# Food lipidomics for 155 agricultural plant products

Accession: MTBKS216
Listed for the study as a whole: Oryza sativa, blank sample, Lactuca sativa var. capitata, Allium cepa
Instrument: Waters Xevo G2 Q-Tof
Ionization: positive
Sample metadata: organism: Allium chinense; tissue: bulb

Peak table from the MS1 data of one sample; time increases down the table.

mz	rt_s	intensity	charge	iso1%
279.157	668	3.9e2	-	-
151.121	669	3.5e2	-	-
118.087	669	4.3e2	-	-
139.120	669	3.6e2	-	-
450.359	669	3.1e2	-	-
392.288	670	7.0e2	-	-
450.374	670	4.1e2	-	-
183.149	670	5.1e2	-	-
1067.030	670	3.7e2	-	-
301.216	671	6.1e2	-	-
427.380	671	6.3e2	-	-
824.784	671	3.2e2	-	-
305.207	671	3.1e2	-	-
151.128	671	4.7e2	-	-
714.513	671	3.6e2	-	-
450.355	672	3.0e2	-	-
171.153	672	4.2e2	-	-
151.113	672	3.1e2	-	-
392.292	672	5.6e2	-	-
690.504	672	3.1e2	-	-
190.958	673	7.7e2	-	-
714.499	673	3.7e2	-	-
1069.040	673	3.2e2	-	-
125.106	673	6.3e2	-	-
139.040	673	4.1e2	-	-
129.106	674	5.7e2	-	-
183.152	674	2.9e2	-	-
128.105	675	3.5e2	-	-
436.339	675	3.0e2	-	-
139.125	675	4.0e2	-	-
155.116	675	3.2e2	-	-
1067.034	675	6.7e2	-	-
151.124	675	3.4e2	-	-
167.109	675	3.2e2	-	-
371.320	675	2.8e2	-	-
427.382	676	6.3e2	-	-
871.563	676	3.9e2	-	-
419.318	676	2.8e2	-	-
301.216	676	4.9e2	-	-
716.520	676	3.6e2	-	-
112.039	676	3.1e2	-	-
167.035	676	4.4e2	-	-
114.093	677	6.8e2	-	-
219.176	677	6.3e2	-	-
279.158	677	4.4e2	-	-
427.378	677	7.5e2	-	-
690.517	677	5.4e2	-	-
1068.035	677	9.4e2	-	-
690.506	677	3.2e2	-	-
155.121	677	3.8e2	-	-
128.107	678	5.3e2	-	-
392.287	678	6.1e2	-	-
419.309	678	4.4e2	-	-
137.111	678	3.6e2	-	-
207.157	678	3.4e2	-	-
1067.031	679	6.3e2	-	-
207.161	679	3.5e2	-	-
128.110	680	6.5e2	-	-
118.087	680	3.0e2	-	-
872.578	680	2.9e2	-	-
188.958	680	8.9e2	-	-
871.570	681	6.9e2	-	-
427.386	681	5.5e2	-	-
1066.990	681	4.9e2	-	-
129.108	681	3.9e2	-	-
1081.012	681	2.8e2	-	-
190.964	681	3.8e2	-	-
1068.025	681	4.5e2	-	-
169.132	682	9.3e2	-	-
125.108	682	5.3e2	-	-
183.149	682	5.5e2	-	-
427.377	682	6.8e2	-	-
169.138	682	6.6e2	-	-
279.157	682	4.1e2	-	-
118.084	682	3.8e2	-	-
151.125	683	3.8e2	-	-
1419.357	683	4.9e2	1	67
692.529	683	3.2e2	-	-
207.156	683	3.0e2	-	-
285.220	684	3.0e2	-	-
251.182	684	2.8e2	-	-
279.164	684	4.6e2	-	-
199.169	684	3.8e2	-	-
427.375	684	4.8e2	-	-
783.560	684	4.5e2	-	-
125.104	684	4.2e2	-	-
427.385	685	5.1e2	-	-
139.122	685	4.4e2	-	-
167.029	685	4.2e2	-	-
450.358	685	4.1e2	-	-
188.959	685	9.3e2	-	-
207.162	685	3.2e2	-	-
171.150	686	7.3e2	-	-
301.217	686	6.4e2	-	-
149.933	686	9.4e2	-	-
114.092	686	4.3e2	-	-
139.124	686	3.4e2	-	-
1195.137	686	5.8e2	-	-
1067.016	686	4.3e2	-	-
301.212	686	5.3e2	-	-
392.290	686	3.5e2	-	-
427.380	687	5.4e2	-	-
142.124	687	2.9e2	-	-
167.035	687	3.7e2	-	-
137.109	688	2.9e2	-	-
167.039	688	3.4e2	-	-
183.151	688	5.5e2	-	-
156.116	688	5.1e2	-	-
279.157	688	3.7e2	-	-
114.094	689	6.1e2	-	-
301.216	689	6.0e2	-	-
197.163	689	3.7e2	-	-
151.123	689	3.5e2	-	-
241.210	689	3.4e2	-	-
690.521	689	4.2e2	-	-
139.121	689	4.1e2	-	-
450.356	689	3.7e2	-	-
199.166	690	7.9e2	-	-
125.108	690	6.5e2	-	-
392.290	690	5.5e2	-	-
871.558	690	3.2e2	-	-
128.107	690	5.8e2	-	-
1196.140	690	3.9e2	-	-
251.195	690	4.4e2	-	-
128.110	690	4.3e2	-	-
1421.371	690	3.5e2	-	-
450.365	690	3.6e2	-	-
129.102	691	6.0e2	-	-
199.170	691	3.7e2	-	-
267.162	691	3.5e2	-	-
171.149	691	6.0e2	-	-
263.201	692	2.9e2	-	-
183.149	692	5.0e2	-	-
872.571	692	3.0e2	-	-
427.374	692	6.3e2	-	-
171.153	693	6.0e2	-	-
137.110	693	5.3e2	-	-
427.381	693	5.0e2	-	-
1420.352	693	3.8e2	-	-
139.116	693	3.7e2	-	-
195.124	694	3.0e2	-	-
183.143	694	6.3e2	-	-
114.090	694	3.3e2	-	-
171.149	695	7.2e2	-	-
871.592	695	4.5e2	-	-
142.124	695	3.2e2	-	-
111.089	695	7.0e2	-	-
125.108	695	6.9e2	-	-
427.374	695	5.0e2	-	-
114.092	696	3.6e2	-	-
206.154	696	4.1e2	-	-
151.125	696	4.0e2	-	-
171.138	696	4.7e2	-	-
392.289	696	4.4e2	-	-
871.595	697	3.0e2	-	-
167.033	697	6.9e2	-	-
285.219	697	4.9e2	-	-
139.124	697	7.0e2	-	-
427.380	698	4.5e2	-	-
207.155	698	3.1e2	-	-
151.118	698	5.5e2	-	-
825.758	698	2.9e2	-	-
129.104	698	5.2e2	-	-
716.508	699	2.9e2	-	-
190.962	699	6.9e2	-	-
450.358	699	3.5e2	-	-
125.113	700	4.4e2	-	-
171.147	700	3.6e2	-	-
129.100	700	6.7e2	-	-
188.962	700	5.7e2	-	-
279.164	700	5.4e2	-	-
427.384	700	4.9e2	-	-
199.171	700	4.5e2	-	-
114.092	700	3.9e2	-	-
450.353	700	4.5e2	-	-
167.036	700	4.4e2	-	-
142.122	700	4.4e2	-	-
1094.993	701	3.6e2	-	-
315.259	701	3.6e2	-	-
207.158	702	4.4e2	-	-
128.109	702	5.7e2	-	-
155.118	702	3.2e2	-	-
1419.349	702	3.0e2	-	-
279.161	703	5.5e2	-	-
371.317	703	3.0e2	-	-
190.964	703	7.9e2	-	-
427.382	703	4.9e2	-	-
714.509	703	3.8e2	-	-
118.086	704	5.1e2	-	-
171.154	704	3.1e2	-	-
1253.162	704	2.9e2	-	-
338.343	704	3.9e2	-	-
871.572	704	8.4e2	-	-
169.136	705	8.3e2	-	-
235.168	705	4.0e2	-	-
137.102	705	3.5e2	-	-
125.109	705	5.2e2	-	-
450.359	705	3.4e2	-	-
207.164	705	3.8e2	-	-
248.170	706	3.1e2	-	-
171.143	706	5.2e2	-	-
155.119	706	3.4e2	-	-
209.084	706	3.1e2	-	-
139.125	706	7.2e2	-	-
427.384	707	5.2e2	-	-
151.124	707	4.9e2	-	-
128.111	707	3.3e2	-	-
1488.388	707	3.2e2	-	-
1420.331	707	3.0e2	-	-
279.160	708	4.7e2	-	-
871.563	708	4.3e2	-	-
199.172	708	3.2e2	-	-
118.086	708	3.2e2	-	-
338.338	708	3.1e2	-	-
251.187	708	2.9e2	-	-
301.216	709	8.4e2	-	-
129.104	709	5.6e2	-	-
125.111	709	4.1e2	-	-
155.115	709	5.0e2	-	-
190.960	709	8.7e2	-	-
199.167	709	5.6e2	-	-
155.108	709	4.8e2	-	-
167.032	709	3.9e2	-	-
1419.366	709	3.7e2	-	-
1388.251	710	3.5e2	-	-
125.109	710	3.3e2	-	-
428.386	710	3.1e2	-	-
190.967	710	3.2e2	-	-
872.590	710	3.2e2	-	-
128.110	711	5.6e2	-	-
427.374	711	4.5e2	-	-
279.168	711	3.9e2	-	-
871.590	711	3.8e2	-	-
183.151	711	5.0e2	-	-
167.036	711	3.8e2	-	-
1387.265	712	6.8e2	-	-
449.336	712	3.0e2	-	-
1254.171	713	5.6e2	-	-
114.093	713	4.1e2	-	-
128.107	714	5.8e2	-	-
226.182	714	5.4e2	-	-
301.221	714	6.6e2	-	-
139.124	714	5.8e2	-	-
171.153	714	5.7e2	-	-
125.109	714	5.0e2	-	-
207.161	714	4.6e2	-	-
167.032	714	8.6e2	-	-
171.145	715	4.4e2	-	-
1419.341	715	2.9e2	-	-
129.101	715	4.6e2	-	-
188.959	716	8.5e2	-	-
149.019	717	3.8e2	-	-
338.347	717	3.4e2	-	-
183.155	717	3.8e2	-	-
184.147	717	3.4e2	-	-
217.105	717	3.5e2	-	-
151.125	717	3.4e2	-	-
427.379	717	9.1e2	-	-
128.110	718	5.3e2	-	-
1478.424	718	3.1e2	-	-
188.201	718	3.8e2	-	-
188.960	718	9.1e2	-	-
114.091	718	4.6e2	-	-
167.036	718	4.5e2	-	-
207.155	718	3.7e2	-	-
171.149	719	6.3e2	-	-
219.173	719	3.3e2	-	-
156.138	719	3.0e2	-	-
199.169	719	3.2e2	-	-
241.200	719	4.1e2	-	-
690.517	719	3.7e2	-	-
301.212	720	5.8e2	-	-
190.947	720	5.3e2	-	-
125.111	720	4.9e2	-	-
279.162	721	5.5e2	-	-
251.185	721	3.0e2	-	-
690.495	721	2.9e2	-	-
1488.399	721	3.3e2	-	-
450.359	721	3.2e2	-	-
190.957	721	8.0e2	-	-
128.109	721	5.6e2	-	-
714.518	721	3.1e2	-	-
128.101	722	3.9e2	-	-
114.094	722	5.3e2	-	-
155.119	722	4.4e2	-	-
338.342	722	3.0e2	-	-
158.153	723	3.4e2	-	-
188.960	723	9.8e2	-	-
427.382	723	5.9e2	-	-
391.295	723	6.3e2	-	-
714.503	723	4.8e2	-	-
128.111	723	6.1e2	-	-
207.158	723	3.5e2	-	-
207.163	724	3.9e2	-	-
279.160	724	6.3e2	-	-
1081.013	725	5.3e2	-	-
129.102	725	4.2e2	-	-
850.786	725	3.9e2	-	-
147.935	725	9.0e2	-	-
871.574	725	5.0e2	-	-
392.287	725	4.4e2	-	-
167.034	725	4.6e2	-	-
153.141	726	3.4e2	-	-
690.505	726	4.5e2	-	-
199.174	726	3.9e2	-	-
301.228	727	4.9e2	-	-
128.107	727	4.9e2	-	-
871.544	727	4.7e2	-	-
279.159	727	3.2e2	-	-
167.038	727	5.4e2	-	-
219.172	728	4.6e2	-	-
450.362	728	3.3e2	-	-
1278.859	728	3.2e2	-	-
151.123	728	3.1e2	-	-
1297.249	728	2.9e2	-	-
1277.324	728	2.9e2	-	-
338.343	728	4.6e2	-	-
427.367	728	3.2e2	-	-
190.960	728	8.5e2	-	-
171.154	728	6.5e2	-	-
1056.019	728	4.3e2	-	-
129.105	729	6.5e2	-	-
139.125	729	5.1e2	-	-
237.172	729	3.0e2	-	-
187.133	729	2.9e2	-	-
690.509	729	3.2e2	-	-
118.090	729	3.1e2	-	-
142.126	729	2.9e2	-	-
1297.209	729	3.4e2	-	-
188.960	730	8.5e2	-	-
206.151	730	2.8e2	-	-
183.151	730	4.8e2	-	-
207.161	730	4.1e2	-	-
156.141	731	3.0e2	-	-
392.283	731	6.1e2	-	-
199.170	731	6.0e2	-	-
171.149	731	6.0e2	-	-
167.036	731	4.4e2	-	-
125.110	732	8.2e2	-	-
128.109	732	5.2e2	-	-
219.176	732	3.4e2	-	-
427.381	733	5.7e2	-	-
338.342	733	3.9e2	-	-
301.222	733	3.0e2	-	-
871.565	733	4.7e2	-	-
872.571	733	4.6e2	-	-
114.092	733	3.0e2	-	-
279.159	733	6.1e2	-	-
392.288	734	4.9e2	-	-
251.188	734	4.2e2	-	-
171.147	734	3.8e2	-	-
183.148	735	4.9e2	-	-
301.215	736	6.0e2	-	-
279.165	736	7.5e2	-	-
129.109	736	3.7e2	-	-
156.142	736	5.3e2	-	-
199.179	736	3.4e2	-	-
199.168	737	3.6e2	-	-
155.121	737	9.0e2	-	-
139.122	737	5.0e2	-	-
190.957	737	6.8e2	-	-
114.093	737	3.0e2	-	-
1488.402	737	2.9e2	-	-
151.124	737	6.5e2	-	-
118.084	737	4.7e2	-	-
338.342	737	3.0e2	-	-
167.040	738	5.2e2	-	-
171.148	738	4.6e2	-	-
690.514	738	4.3e2	-	-
1278.364	738	3.4e2	2	79
190.964	738	6.1e2	-	-
118.088	738	3.7e2	-	-
167.035	739	2.8e2	-	-
129.104	739	4.7e2	-	-
450.358	739	3.3e2	-	-
207.163	739	4.1e2	-	-
114.093	740	3.7e2	-	-
171.154	740	5.4e2	-	-
139.127	740	4.9e2	-	-
169.136	740	9.6e2	-	-
183.151	740	7.8e2	-	-
450.351	741	3.9e2	-	-
205.080	741	5.3e2	-	-
871.594	742	4.0e2	-	-
427.372	742	7.2e2	-	-
183.151	742	5.9e2	1	16
1392.296	743	3.3e2	-	-
131.108	743	3.2e2	-	-
301.224	743	2.9e2	-	-
392.287	743	5.7e2	-	-
690.500	743	3.4e2	-	-
129.108	743	5.8e2	-	-
279.158	744	3.9e2	-	-
427.378	744	4.7e2	-	-
392.281	745	5.4e2	-	-
871.563	745	4.1e2	-	-
207.157	745	3.8e2	-	-
155.120	746	3.6e2	-	-
428.383	746	4.5e2	-	-
301.214	747	4.1e2	-	-
